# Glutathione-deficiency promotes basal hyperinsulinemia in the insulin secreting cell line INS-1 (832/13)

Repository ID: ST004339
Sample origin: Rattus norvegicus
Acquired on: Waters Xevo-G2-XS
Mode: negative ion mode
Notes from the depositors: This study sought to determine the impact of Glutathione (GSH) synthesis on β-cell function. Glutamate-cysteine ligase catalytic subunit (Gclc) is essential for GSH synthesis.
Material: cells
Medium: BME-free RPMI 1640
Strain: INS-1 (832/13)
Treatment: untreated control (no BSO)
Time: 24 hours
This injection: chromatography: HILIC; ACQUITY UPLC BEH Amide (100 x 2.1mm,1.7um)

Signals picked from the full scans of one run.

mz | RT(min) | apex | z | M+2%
407.166 | 6.39 | 1.1e4 | 1 | -
350.056 | 6.39 | 8.3e3 | 1 | -
228.088 | 6.39 | 8.0e3 | - | -
427.146 | 6.39 | 7.3e3 | 1 | -
476.148 | 6.40 | 8.5e4 | 1 | 5
307.435 | 6.40 | 6.4e4 | - | -
126.055 | 6.40 | 1.9e4 | - | -
200.056 | 6.40 | 1.7e4 | - | -
639.188 | 6.40 | 1.4e4 | - | -
156.066 | 6.40 | 1.2e4 | - | -
641.161 | 6.40 | 8.7e3 | - | -
493.114 | 6.40 | 7.4e3 | - | -
169.061 | 6.40 | 6.5e3 | - | -
313.115 | 6.40 | 6.2e3 | - | -
125.070 | 6.40 | 6.0e3 | - | -
1030.030 | 6.40 | 6.0e3 | 2 | -
286.058 | 6.40 | 5.8e3 | - | -
637.220 | 6.40 | 7.4e4 | 1 | -
263.126 | 6.40 | 6.4e4 | - | -
143.081 | 6.40 | 3.4e4 | - | -
187.320 | 6.40 | 2.8e4 | - | -
498.131 | 6.40 | 1.9e4 | 1 | -
325.184 | 6.40 | 1.8e4 | - | -
967.327 | 6.40 | 8.7e3 | 1 | -
624.207 | 6.40 | 7.8e3 | - | -
828.240 | 6.40 | 6.9e3 | 1 | -
552.189 | 6.40 | 5.7e3 | - | -
130.048 | 6.41 | 1.1e4 | - | -
623.219 | 6.41 | 1.1e4 | - | -
517.175 | 6.41 | 9.7e3 | 1 | 13
434.992 | 6.41 | 6.5e3 | - | -
174.040 | 6.41 | 8.6e4 | 1 | -
391.095 | 6.41 | 4.7e4 | 1 | -
405.162 | 6.41 | 1.0e4 | - | -
424.577 | 6.41 | 8.2e3 | 2 | -
305.097 | 6.41 | 7.5e3 | - | -
421.081 | 6.41 | 6.2e3 | - | -
850.169 | 6.41 | 6.0e3 | 1 | -
116.034 | 6.42 | 1.9e4 | 1 | -
275.086 | 6.42 | 1.4e4 | - | -
195.046 | 6.42 | 9.0e3 | - | -
495.164 | 6.42 | 7.2e3 | - | -
412.145 | 6.43 | 3.2e4 | - | -
280.101 | 6.43 | 2.8e4 | - | -
389.118 | 6.43 | 8.1e3 | - | -
367.106 | 6.43 | 4.5e4 | 1 | -
280.105 | 6.43 | 2.9e4 | - | -
366.109 | 6.43 | 1.0e4 | - | -
784.150 | 6.45 | 2.1e4 | 1 | 9
239.068 | 6.45 | 1.3e4 | - | -
214.070 | 6.45 | 1.3e4 | - | -
471.267 | 6.45 | 1.2e4 | - | -
293.099 | 6.45 | 5.0e4 | - | -
267.110 | 6.45 | 2.0e4 | - | -
173.055 | 6.45 | 1.8e4 | - | -
462.133 | 6.45 | 1.4e4 | - | -
387.150 | 6.45 | 1.1e4 | 1 | -
249.106 | 6.46 | 6.2e3 | - | -
448.113 | 6.46 | 3.3e4 | - | -
306.076 | 6.46 | 1.9e4 | - | -
315.100 | 6.46 | 6.7e3 | - | -
241.013 | 6.46 | 5.8e3 | - | -
262.074 | 6.47 | 3.6e4 | - | -
261.236 | 6.47 | 1.4e4 | - | -
309.032 | 6.47 | 1.4e4 | 1 | -
114.018 | 6.47 | 4.7e4 | - | -
132.295 | 6.47 | 4.4e4 | - | -
132.790 | 6.47 | 1.1e4 | - | -
331.013 | 6.47 | 8.1e3 | - | -
136.042 | 6.47 | 7.7e3 | - | -
320.987 | 6.48 | 1.1e4 | 1 | 40
539.111 | 6.48 | 1.4e4 | 1 | 15
784.434 | 6.48 | 6.5e3 | 1 | -
248.970 | 6.49 | 1.0e4 | - | -
280.101 | 6.50 | 2.0e4 | - | -
323.109 | 6.50 | 1.0e4 | 1 | -
191.017 | 6.50 | 5.8e3 | - | -
364.119 | 6.50 | 6.7e4 | 1 | 5
562.330 | 6.50 | 2.2e4 | - | -
252.091 | 6.50 | 1.8e4 | - | -
335.075 | 6.51 | 2.4e4 | 1 | 5
572.080 | 6.51 | 2.2e4 | 1 | -
136.963 | 6.51 | 1.9e4 | - | -
154.011 | 6.51 | 6.7e3 | - | -
343.056 | 6.51 | 9.8e3 | - | -
299.067 | 6.51 | 8.1e3 | - | -
160.024 | 6.51 | 7.0e3 | - | -
197.035 | 6.51 | 6.2e3 | - | -
664.118 | 6.52 | 8.3e4 | 1 | 4
433.121 | 6.52 | 1.0e4 | - | -
686.100 | 6.52 | 7.2e3 | 1 | -
675.766 | 6.52 | 3.1e4 | 2 | -
314.964 | 6.53 | 1.7e4 | 1 | 10
449.119 | 6.53 | 1.4e4 | - | -
406.115 | 6.53 | 1.2e4 | - | -
405.128 | 6.53 | 5.9e3 | - | -
422.110 | 6.53 | 7.4e3 | 1 | -
686.839 | 6.53 | 6.4e3 | 2 | -
387.969 | 6.54 | 1.1e4 | - | -
174.969 | 6.54 | 9.9e3 | - | -
